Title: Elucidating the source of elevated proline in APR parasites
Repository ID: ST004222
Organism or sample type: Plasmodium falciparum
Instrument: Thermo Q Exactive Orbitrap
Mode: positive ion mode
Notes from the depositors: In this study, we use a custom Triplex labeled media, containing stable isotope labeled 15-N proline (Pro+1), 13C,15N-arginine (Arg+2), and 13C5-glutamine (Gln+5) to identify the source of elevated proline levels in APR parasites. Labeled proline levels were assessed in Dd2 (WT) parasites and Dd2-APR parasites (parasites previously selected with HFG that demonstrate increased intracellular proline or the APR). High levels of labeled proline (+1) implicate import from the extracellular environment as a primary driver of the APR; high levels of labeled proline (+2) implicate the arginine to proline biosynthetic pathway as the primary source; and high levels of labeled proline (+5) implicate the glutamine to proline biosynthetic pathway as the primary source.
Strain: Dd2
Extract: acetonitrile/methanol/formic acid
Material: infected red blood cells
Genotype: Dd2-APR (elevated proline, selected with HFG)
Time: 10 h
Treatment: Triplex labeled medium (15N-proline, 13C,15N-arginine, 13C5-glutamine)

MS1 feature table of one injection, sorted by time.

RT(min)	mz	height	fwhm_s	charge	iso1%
2.92	675.139	4.0e5	11	-	-
2.93	686.179	7.7e5	13	-	-
2.93	70.240	3.5e5	4	-	-
2.93	683.179	1.8e5	11	-	-
2.93	583.257	4.9e5	14	-	-
2.93	665.145	4.5e5	18	-	-
2.94	462.351	4.9e5	1	-	-
2.95	74.352	9.1e5	1	-	-
2.95	682.128	3.7e5	18	-	-
2.95	676.134	3.2e5	13	-	-
2.95	616.334	2.5e5	2	-	-
2.95	629.169	2.3e5	11	-	-
2.95	686.116	2.2e5	12	1	44
2.96	650.136	3.6e5	10	-	-
2.96	688.177	2.6e5	12	1	32
2.96	74.574	2.5e5	5	-	-
2.96	77.038	2.1e5	1	-	-
2.97	648.148	3.7e5	7	-	-
2.97	664.138	2.3e5	17	-	-
2.97	223.989	2.4e5	76	-	-
2.97	616.590	1.8e5	5	-	-
2.98	77.038	2.2e5	2	-	-
2.98	613.268	2.1e5	10	-	-
2.99	74.125	2.7e5	12	-	-
2.99	616.337	1.7e5	4	-	-
3.01	690.134	2.0e5	7	-	-
3.03	193.056	2.0e5	9	-	-
3.04	462.351	3.9e5	1	-	-
3.05	267.098	1.1e6	10	1	14
3.05	140.107	6.5e5	28	-	-
3.05	220.119	3.6e5	12	-	-
3.07	77.038	2.3e5	3	-	-
3.07	88.076	2.8e5	110	-	-
3.09	77.038	2.2e5	2	-	-
3.12	77.038	2.5e5	3	-	-
3.14	113.035	7.3e5	11	-	-
3.15	172.957	1.8e5	2	-	-
3.17	212.165	1.0e6	24	-	-
3.18	462.351	5.6e5	2	1	33
3.18	338.342	2.2e5	19	-	-
